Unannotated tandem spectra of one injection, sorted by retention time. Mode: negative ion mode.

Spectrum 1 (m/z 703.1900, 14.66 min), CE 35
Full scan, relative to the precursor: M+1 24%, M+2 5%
Mass	abundance
340.9116	54
342.0041	28
383.1814	69
425.1054	90
426.1273	55
442.9948	161
444.0430	101
445.0369	24
503.0066	109
504.0319	56
545.2265	193
546.2324	130
547.2635	32
587.1562	185
588.2310	125
589.2959	26
605.0492	146
606.0449	164
607.1444	32
665.2520	1000
666.2739	911
667.2500	229

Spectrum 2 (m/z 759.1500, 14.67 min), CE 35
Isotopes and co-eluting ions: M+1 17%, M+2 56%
Mass	abundance
399.0201	37
441.2178	337
500.8981	50
560.8829	87
603.1642	1000
645.1422	45
662.9202	41
665.0875	29
668.3102	34
701.1810	146
723.2281	542

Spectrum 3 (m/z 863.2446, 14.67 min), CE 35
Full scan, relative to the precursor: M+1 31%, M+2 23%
Mass	abundance
323.1808	22
341.0641	39
425.0735	25
443.1084	36
485.1387	51
503.0274	98
504.1162	24
545.2225	91
546.2830	27
587.0926	85
588.1139	31
604.9424	142
665.0500	231
666.1356	85
707.3458	116
708.3340	38
749.1862	131
750.1549	54
766.9314	38
809.0837	24
827.2382	1000
828.2957	549

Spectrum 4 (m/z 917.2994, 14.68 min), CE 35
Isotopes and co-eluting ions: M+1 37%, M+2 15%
Mass	abundance
443.1100	163
484.5544	127
501.1558	179
503.1196	630
545.1324	242
593.0382	447
605.1721	675
623.7052	270
662.7248	174
665.3835	588
707.6664	102
716.9162	111
739.9960	102
760.7958	215
786.1747	589
796.9839	387
804.7144	283
827.1833	1000
849.3568	275
881.2585	642
882.1912	353
899.5012	141

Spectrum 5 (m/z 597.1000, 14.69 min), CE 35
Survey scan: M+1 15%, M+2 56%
Mass	abundance
279.0773	84
370.9389	131
378.3270	116
422.9044	96
429.8914	161
440.9527	227
479.9632	69
482.9648	94
499.5519	71
500.8953	142
506.0961	316
507.0223	282
512.9616	82
522.9579	96
537.3054	78
539.4675	256
550.1514	74
551.0026	126
558.9688	125
560.1542	277
561.0747	1000
580.1005	68

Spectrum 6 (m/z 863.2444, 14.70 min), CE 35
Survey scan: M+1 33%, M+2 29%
Mass	abundance
341.0685	35
425.2041	31
442.9915	42
503.0291	83
545.3037	88
587.1304	85
604.6883	27
605.2940	49
665.1811	195
707.3743	95
749.2480	107
767.1766	23
827.2056	1000

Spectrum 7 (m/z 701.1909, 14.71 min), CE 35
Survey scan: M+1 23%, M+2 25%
Mass	abundance
341.0378	89
342.0226	28
383.2439	44
425.1885	98
426.2358	35
443.0000	189
444.1257	76
503.0117	104
503.9981	65
545.2283	179
546.3390	142
547.3588	23
587.1537	186
588.2310	144
589.2761	32
605.0771	203
606.0748	157
607.1457	21
665.2947	1000
666.3077	744
667.3755	251

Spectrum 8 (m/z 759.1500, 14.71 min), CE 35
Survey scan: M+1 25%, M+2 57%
Mass	abundance
441.0534	324
500.9181	65
561.1227	35
596.8691	26
603.2330	1000
645.0792	32
662.9026	33
668.3251	34
684.7289	20
701.2147	163
723.1517	565

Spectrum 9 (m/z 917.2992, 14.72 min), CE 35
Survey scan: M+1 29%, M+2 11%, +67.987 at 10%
Mass	abundance
412.4633	121
549.3482	39
574.8113	58
657.9703	68
658.5991	52
659.4370	45
660.7170	48
663.1218	57
665.8787	102
719.0817	44
723.4371	48
729.7607	34
780.9699	96
786.1374	42
796.9315	118
807.1439	24
827.2877	1000
828.1136	179
870.4413	38
881.0505	334

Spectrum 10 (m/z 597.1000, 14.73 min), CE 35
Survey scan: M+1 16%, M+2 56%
Mass	abundance
253.0714	44
326.0538	55
333.3273	97
343.1351	38
440.9885	135
448.9899	61
465.6891	61
468.7343	97
476.4350	41
485.1035	130
500.7410	70
504.2087	58
505.3815	87
506.3392	70
539.3744	140
550.1043	65
551.0186	104
558.2713	86
559.1439	76
560.8870	1000
562.2454	38
578.8918	285

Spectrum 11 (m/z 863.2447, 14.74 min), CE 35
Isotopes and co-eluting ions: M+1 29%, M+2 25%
Mass	abundance
341.0738	42
425.0214	28
443.0872	30
485.3193	31
503.0974	69
545.2023	72
587.2182	72
605.0248	69
665.1358	182
707.2835	81
749.2191	95
827.2186	1000

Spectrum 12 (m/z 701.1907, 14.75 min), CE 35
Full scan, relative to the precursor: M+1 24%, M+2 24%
Mass	abundance
341.0432	70
383.2469	38
425.1294	77
443.0150	151
503.0144	124
545.2469	178
587.1676	213
588.2752	29
605.0748	239
665.2296	1000
666.2350	175

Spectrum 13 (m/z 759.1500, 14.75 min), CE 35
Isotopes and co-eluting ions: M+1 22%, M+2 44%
Mass	abundance
279.0138	30
416.9830	22
441.2376	399
500.7592	39
501.3756	35
561.1695	66
603.1956	1000
662.6209	59
667.3698	30
668.4877	21
701.1471	175
721.0128	42
723.2758	429
741.1210	34

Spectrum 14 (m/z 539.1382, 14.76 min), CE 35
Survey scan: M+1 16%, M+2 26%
Mass	abundance
160.8976	179
179.0137	108
221.0901	81
281.0190	73
281.9918	22
323.1732	25
340.9528	216
342.0278	77
378.1933	24
383.2131	179
384.2664	85
425.0071	346
426.0978	141
427.1756	38
442.9784	194
443.9445	80
445.0930	22
451.1058	42
497.2039	22
503.2303	1000
504.1982	432
505.1325	272

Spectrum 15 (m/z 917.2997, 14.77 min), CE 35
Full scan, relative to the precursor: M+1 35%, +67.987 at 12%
Mass	abundance
341.2447	60
425.1400	33
538.8885	42
544.9414	116
593.1524	198
664.9792	151
676.8265	65
723.2440	65
743.0753	46
748.6238	25
749.2843	51
761.4847	58
786.2878	42
827.3314	539
832.7498	122
836.9195	21
841.1039	305
844.3022	58
881.2470	1000
898.9264	50

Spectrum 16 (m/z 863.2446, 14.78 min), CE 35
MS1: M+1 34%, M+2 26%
Mass	abundance
341.1137	26
443.0103	26
485.2071	22
502.8902	53
545.3131	60
587.1649	46
605.0965	51
665.1187	132
707.3420	52
749.2604	103
827.2789	1000

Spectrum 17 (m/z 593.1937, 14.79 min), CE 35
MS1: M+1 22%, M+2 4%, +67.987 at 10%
Mass	abundance
178.9891	35
280.7382	39
341.1284	169
425.1005	106
442.3228	31
443.0903	189
503.1584	1000
556.9409	52

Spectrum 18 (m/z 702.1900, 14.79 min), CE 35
Mass	abundance
341.0082	67
383.3071	36
425.1402	90
443.0516	175
503.0619	115
545.2640	188
546.3040	32
587.1802	215
588.1829	44
605.0593	266
606.2213	23
665.2733	1000
666.2293	191

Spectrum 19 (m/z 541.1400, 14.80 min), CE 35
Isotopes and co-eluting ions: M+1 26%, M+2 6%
Mass	abundance
160.9702	246
162.0101	47
178.9743	125
221.0186	63
262.8842	70
280.8939	106
340.9011	231
342.0562	80
383.2225	184
384.2144	52
425.0226	386
426.0363	195
427.0547	54
442.9603	259
444.0405	65
450.9308	25
503.2106	1000
504.2325	441
505.1754	204

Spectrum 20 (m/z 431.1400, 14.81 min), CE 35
Mass	abundance
160.9942	203
178.9525	83
262.8377	30
281.1126	27
322.9037	25
341.0955	1000
394.9843	25
412.8416	52

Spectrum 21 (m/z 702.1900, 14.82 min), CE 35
Mass	abundance
340.9933	75
383.2948	42
425.0588	90
443.0360	171
503.0336	129
545.2751	204
546.3531	27
587.1730	247
588.3354	31
605.0515	260
606.2020	22
665.2609	1000
666.2839	165

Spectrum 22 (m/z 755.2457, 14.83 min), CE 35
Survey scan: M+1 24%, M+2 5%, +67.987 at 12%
Mass	abundance
340.7358	40
412.8414	37
443.2681	77
499.0438	31
502.2234	24
503.1017	82
556.6927	22
599.1415	34
604.9880	73
658.9525	24
665.3099	1000
694.9711	21
708.7638	32
719.0438	137

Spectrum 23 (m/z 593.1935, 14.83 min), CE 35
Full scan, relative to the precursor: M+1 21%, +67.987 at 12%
Mass	abundance
280.8301	31
341.1088	223
383.1683	23
425.1623	145
442.8734	149
485.1325	29
503.1789	1000
554.8350	21
556.9903	29
574.8688	23

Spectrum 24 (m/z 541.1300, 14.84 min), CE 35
Mass	abundance
161.0237	214
178.9932	121
180.0544	23
221.0773	34
262.8209	33
280.9510	120
282.0551	29
341.0092	181
342.1206	80
343.0372	27
383.2639	178
384.1804	41
425.1586	332
426.0746	133
427.1642	45
442.9829	108
444.0108	57
445.0047	23
450.9532	23
503.1913	1000
504.2374	497
505.1776	141

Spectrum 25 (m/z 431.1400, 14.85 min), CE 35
Mass	abundance
160.9566	176
178.9734	90
263.0391	30
280.9562	43
341.1982	1000
412.9642	29

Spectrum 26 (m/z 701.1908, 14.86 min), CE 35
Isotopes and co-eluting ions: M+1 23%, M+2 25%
Mass	abundance
341.0891	63
383.2939	40
425.1393	93
442.9800	133
503.0724	110
545.2552	208
587.2188	225
605.1296	211
665.2289	1000

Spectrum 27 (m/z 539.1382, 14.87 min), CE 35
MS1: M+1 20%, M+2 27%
Mass	abundance
161.0381	177
179.0025	85
221.0210	61
262.8054	38
280.9759	124
340.9537	185
383.2324	197
425.1553	334
442.9572	171
503.2941	1000

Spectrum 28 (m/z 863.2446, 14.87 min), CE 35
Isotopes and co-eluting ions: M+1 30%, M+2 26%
Mass	abundance
340.9238	40
443.0594	22
485.2843	47
502.9604	59
504.0700	23
545.1901	43
546.2702	31
587.2269	42
588.1955	44
605.1227	50
665.0925	96
666.1028	93
707.2109	72
708.2921	37
749.1599	58
750.2731	62
751.1562	23
827.2036	1000
828.2895	944
829.2792	356

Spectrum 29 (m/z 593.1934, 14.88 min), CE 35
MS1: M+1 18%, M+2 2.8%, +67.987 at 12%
Mass	abundance
179.0059	39
280.8667	63
340.9393	289
383.1800	49
425.0001	142
442.9644	209
503.3146	1000
556.8436	52

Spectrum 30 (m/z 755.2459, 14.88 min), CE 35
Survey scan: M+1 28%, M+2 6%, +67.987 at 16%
Mass	abundance
503.0306	42
587.1481	29
605.1462	94
642.3725	30
665.3138	1000
710.9178	30
719.0707	137

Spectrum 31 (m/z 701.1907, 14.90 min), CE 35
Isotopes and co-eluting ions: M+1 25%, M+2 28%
Mass	abundance
340.9579	60
383.2919	36
425.0368	81
443.1136	158
502.9255	91
545.3110	247
587.1524	198
605.0630	173
665.2963	1000

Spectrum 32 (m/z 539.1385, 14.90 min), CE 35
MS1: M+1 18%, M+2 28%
Mass	abundance
161.0540	236
178.9440	83
221.0716	60
262.9669	42
280.9886	91
341.0330	181
383.2593	149
425.0533	299
442.9587	117
503.2067	1000

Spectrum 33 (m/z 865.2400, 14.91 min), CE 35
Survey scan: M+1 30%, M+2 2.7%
Mass	abundance
341.0434	33
443.0607	21
485.1395	65
486.2330	42
503.0037	35
504.0816	41
545.3064	52
546.3865	41
587.1616	39
588.1743	36
604.9768	47
606.1232	52
665.0505	82
666.1406	108
707.2666	45
708.2999	31
749.1809	64
750.2018	74
827.2567	958
828.2781	1000
829.3304	317

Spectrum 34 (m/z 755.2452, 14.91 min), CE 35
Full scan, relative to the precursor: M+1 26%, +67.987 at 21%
Mass	abundance
443.0540	117
503.0800	21
579.4900	30
587.0662	21
605.1913	39
635.0202	22
646.8287	36
665.2417	1000
680.8174	27
695.1287	56
695.7389	23
709.4962	28
716.4879	37
719.1996	68

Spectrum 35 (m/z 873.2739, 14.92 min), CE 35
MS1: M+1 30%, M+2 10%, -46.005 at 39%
Mass	abundance
308.8190	92
333.3320	157
369.0577	1000
487.3149	215
500.9929	547
528.9700	54
529.6904	57
621.4019	61
647.2585	61
662.5507	192
663.4096	769
667.1343	95
692.0955	123
702.7083	162
736.7249	105
742.1207	132
755.2155	139
760.8589	217
783.2540	250
799.0900	280
834.9464	155
837.0875	999

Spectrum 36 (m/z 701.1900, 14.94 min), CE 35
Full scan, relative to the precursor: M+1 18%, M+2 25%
Mass	abundance
340.9844	54
383.2747	60
425.1405	93
443.0320	137
503.1696	98
545.2469	209
587.2661	256
605.0579	153
665.2350	1000

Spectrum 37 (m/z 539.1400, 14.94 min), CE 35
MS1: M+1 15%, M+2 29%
Mass	abundance
161.0178	144
179.0355	80
221.0356	91
262.8883	29
280.9539	97
341.0869	179
383.2031	159
425.0034	276
443.0068	133
503.1691	1000

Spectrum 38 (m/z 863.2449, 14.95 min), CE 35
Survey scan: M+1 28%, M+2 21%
Mass	abundance
341.0790	28
383.2438	35
443.0925	23
485.2279	52
486.1945	50
503.0775	30
545.1744	32
546.3414	25
587.1577	32
588.1926	27
605.0671	50
606.1484	37
665.1136	78
666.2005	50
667.1367	23
707.2900	65
708.3164	35
749.3218	46
750.3432	55
827.3027	1000
828.3085	759
829.3828	307

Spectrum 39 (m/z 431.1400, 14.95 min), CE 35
Mass	abundance
161.0477	167
179.0252	64
262.8558	21
280.9505	41
319.0174	22
341.2229	1000
394.8680	37

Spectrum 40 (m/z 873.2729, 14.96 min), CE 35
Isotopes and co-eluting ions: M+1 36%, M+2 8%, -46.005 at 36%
Mass	abundance
309.2307	227
369.0918	147
440.4219	82
457.0891	214
561.0591	80
605.3647	124
620.7208	123
662.6718	712
663.3956	845
665.2266	183
701.2778	109
704.6408	227
740.8878	216
744.7192	392
745.3362	84
783.3080	1000
804.7527	202
808.9450	244
826.8685	260
834.8275	398
836.9139	450
853.6159	120

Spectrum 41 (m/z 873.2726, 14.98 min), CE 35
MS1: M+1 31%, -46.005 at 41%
Mass	abundance
291.1916	67
369.2722	235
501.2799	158
530.8403	274
605.2485	137
620.7209	88
661.4142	101
663.1243	1000
665.1042	129
677.4790	73
701.4771	238
715.3130	66
722.3353	113
739.3139	82
743.9673	89
744.9831	141
752.8471	89
761.0743	127
783.2440	510
836.6854	53
853.1970	79
855.8402	103

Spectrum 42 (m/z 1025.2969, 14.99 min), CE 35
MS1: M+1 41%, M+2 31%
Mass	abundance
323.1668	52
340.8573	34
425.0451	23
443.2702	37
502.2220	36
502.9102	276
545.2087	86
587.2136	88
605.0732	131
665.0577	446
707.2841	150
748.8088	52
749.5725	35
766.7314	133
827.0703	963
866.8990	23
869.2705	186
910.9590	102
971.1553	99
989.1375	1000
1007.0549	59

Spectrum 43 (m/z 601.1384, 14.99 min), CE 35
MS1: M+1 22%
Mass	abundance
178.8941	268
221.1478	220
259.0738	293
263.0421	254
280.7557	254
340.8867	188
383.2463	660
404.8242	64
425.1919	575
439.2260	620
442.9552	76
468.7736	99
484.9616	73
489.3067	60
497.8178	60
503.2359	1000
505.0555	43
541.2011	523
562.8043	236
564.4504	103
565.1398	201
583.2854	970

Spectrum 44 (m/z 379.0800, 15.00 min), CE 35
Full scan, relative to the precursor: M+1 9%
Mass	abundance
113.0115	26
161.0388	512
162.0102	76
178.9392	153
180.0507	40
217.0918	101
221.1617	42
259.1027	33
262.7878	50
263.8129	34
267.0537	59
280.8130	110
282.0421	32
289.0158	53
341.1396	1000
342.1310	283
343.2365	114
361.0009	35

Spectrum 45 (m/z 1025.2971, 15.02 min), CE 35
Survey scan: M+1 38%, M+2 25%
Mass	abundance
442.6690	45
503.1001	224
545.3269	50
587.3247	47
605.0571	58
647.6179	24
665.1985	511
707.3453	143
749.1559	112
767.0634	101
809.4425	23
827.1488	536
844.7145	41
869.3577	151
885.8719	35
911.1174	91
971.3276	47
989.1290	1000

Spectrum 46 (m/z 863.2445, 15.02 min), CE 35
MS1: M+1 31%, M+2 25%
Mass	abundance
383.2006	31
485.1882	96
502.9519	31
545.2832	40
587.1274	34
605.0109	64
665.0446	80
707.2857	34
749.1667	74
827.2496	1000
828.2650	330

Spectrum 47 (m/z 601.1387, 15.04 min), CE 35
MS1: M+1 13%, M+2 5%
Mass	abundance
179.0683	291
221.0354	215
258.9698	467
280.2492	202
281.0323	189
323.2927	97
337.3957	83
340.9352	515
383.2402	922
406.4373	73
420.9057	167
425.0185	827
439.2031	757
498.1749	72
503.2487	1000
510.7632	99
541.1075	309
542.1530	100
555.0213	173
563.0376	185
564.9279	249
583.1384	981

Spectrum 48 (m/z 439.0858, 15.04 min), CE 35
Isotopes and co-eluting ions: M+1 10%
Mass	abundance
161.0433	1000
178.8968	388
183.9951	98
206.7892	82
221.2024	158
259.0791	305
262.9520	232
276.9938	256
303.1689	182
307.0906	93
310.7086	103
326.9710	541
328.1827	127
341.1733	318
348.7499	113
354.9835	104
370.9199	292
379.0702	583
381.0313	81
395.2362	183
403.0886	369
421.0385	937

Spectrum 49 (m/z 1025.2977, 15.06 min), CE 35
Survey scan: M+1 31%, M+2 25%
Mass	abundance
340.9609	42
425.0095	36
442.8539	140
503.0449	226
545.1876	75
587.1504	122
604.8560	71
647.2410	29
665.1564	1000
707.2123	112
749.2245	53
761.9822	57
767.2125	20
803.4786	60
827.1008	783
863.1453	25
869.3644	200
911.2919	136
967.2983	56
989.1198	984

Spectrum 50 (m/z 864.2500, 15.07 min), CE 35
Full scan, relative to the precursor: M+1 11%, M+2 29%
Mass	abundance
383.2503	26
485.2177	163
486.2861	25
503.0740	32
545.2748	32
587.1439	33
605.0303	55
665.0595	86
707.2516	67
749.1971	75
827.2700	1000
828.2811	474

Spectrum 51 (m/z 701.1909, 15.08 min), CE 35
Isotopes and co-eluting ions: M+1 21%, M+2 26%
Mass	abundance
221.0450	27
280.8433	24
340.9270	133
342.0834	38
383.4006	59
384.2036	28
425.1481	62
426.0187	40
443.0679	186
444.1542	35
503.0281	137
504.1168	51
545.2579	212
546.3958	84
547.2697	22
587.1555	221
588.2070	117
605.1017	144
606.0853	128
665.2435	1000
666.2885	626
667.3536	240

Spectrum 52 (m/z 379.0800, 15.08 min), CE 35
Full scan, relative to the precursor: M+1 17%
Mass	abundance
143.0576	36
160.9378	385
162.0723	57
179.0013	147
180.2056	25
216.1870	26
217.1294	53
221.1040	36
262.8677	96
267.0617	56
280.8990	109
281.9066	33
289.0405	42
341.1677	1000
342.1934	229
343.2544	112
360.9228	40

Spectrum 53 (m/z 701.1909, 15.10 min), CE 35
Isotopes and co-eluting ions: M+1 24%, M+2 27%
Mass	abundance
281.1056	32
340.9351	155
342.0588	31
383.1314	159
384.1302	31
425.0203	143
426.0684	27
443.0836	115
444.0456	64
502.8611	102
504.1245	105
545.2166	264
546.3483	142
547.3976	27
587.1080	326
588.1252	128
589.1106	50
605.0502	114
606.0672	117
665.2900	1000
666.3087	581
667.3676	262

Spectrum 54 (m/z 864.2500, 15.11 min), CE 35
Mass	abundance
383.1340	44
443.1072	22
485.2170	164
486.1564	35
502.9863	41
545.2343	53
587.2648	30
605.0595	87
665.0229	137
666.2145	21
707.2394	70
749.1214	71
750.1896	27
827.2862	1000
828.3665	436

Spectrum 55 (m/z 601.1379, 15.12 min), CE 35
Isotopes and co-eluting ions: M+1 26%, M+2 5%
Mass	abundance
179.0351	204
221.1078	366
259.0605	625
281.2040	60
340.8104	194
383.2531	781
420.9731	84
424.9824	652
439.0858	320
442.9827	71
473.3198	120
476.1786	87
485.2833	68
503.2228	1000
510.3898	97
511.1729	162
541.1602	256
542.8822	57
554.9909	70
562.8978	149
564.7645	724
583.2040	319

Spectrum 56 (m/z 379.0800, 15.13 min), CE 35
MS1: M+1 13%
Mass	abundance
143.0899	27
160.9632	424
162.0710	66
179.0478	178
216.9216	83
221.1068	52
259.1103	35
263.0489	43
267.0406	97
280.8605	120
281.9802	38
289.0163	29
341.1617	1000
342.1331	219
343.1378	96
361.0651	38

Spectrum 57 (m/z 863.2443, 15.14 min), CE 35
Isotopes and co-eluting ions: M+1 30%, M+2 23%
Mass	abundance
383.2205	45
485.2769	174
503.0024	40
545.3583	50
587.1431	33
605.0516	82
665.0451	121
707.3443	93
749.1805	90
827.2171	1000

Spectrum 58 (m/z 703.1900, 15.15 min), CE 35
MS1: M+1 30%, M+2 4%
Mass	abundance
340.9972	174
342.0485	38
383.2998	87
384.2983	28
424.9811	153
426.0911	33
442.9818	146
443.9387	47
503.1338	153
504.2194	34
545.2670	169
546.2318	189
547.2701	43
587.2590	226
588.2237	165
589.2693	48
605.0287	115
606.0811	153
607.1057	54
665.2114	1000
666.2581	728
667.2302	301

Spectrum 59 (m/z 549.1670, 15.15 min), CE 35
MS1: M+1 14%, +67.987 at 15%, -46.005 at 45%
Mass	abundance
161.0436	35
179.1311	28
206.9856	38
333.2305	28
340.8573	76
369.1968	43
383.2865	30
425.0393	34
436.9509	22
442.8790	98
458.9523	38
503.0485	1000
512.9178	101

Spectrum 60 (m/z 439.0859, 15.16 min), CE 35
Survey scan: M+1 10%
Mass	abundance
160.9998	1000
179.1479	183
222.9006	146
259.1229	318
263.0622	259
277.0437	485
281.0161	130
297.2365	102
323.1063	129
326.8318	271
328.2327	109
341.1099	766
349.0847	234
353.0051	105
361.3213	214
370.8581	645
381.0725	163
393.1158	106
400.4234	181
403.0473	572
405.3153	174
420.8929	818

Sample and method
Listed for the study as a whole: food metagenome, blank sample
Acquired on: LTQ-FT (Thermo Fisher Scientific)
Sample: food: Pork sausage Vienna; organism: food metagenome
Study: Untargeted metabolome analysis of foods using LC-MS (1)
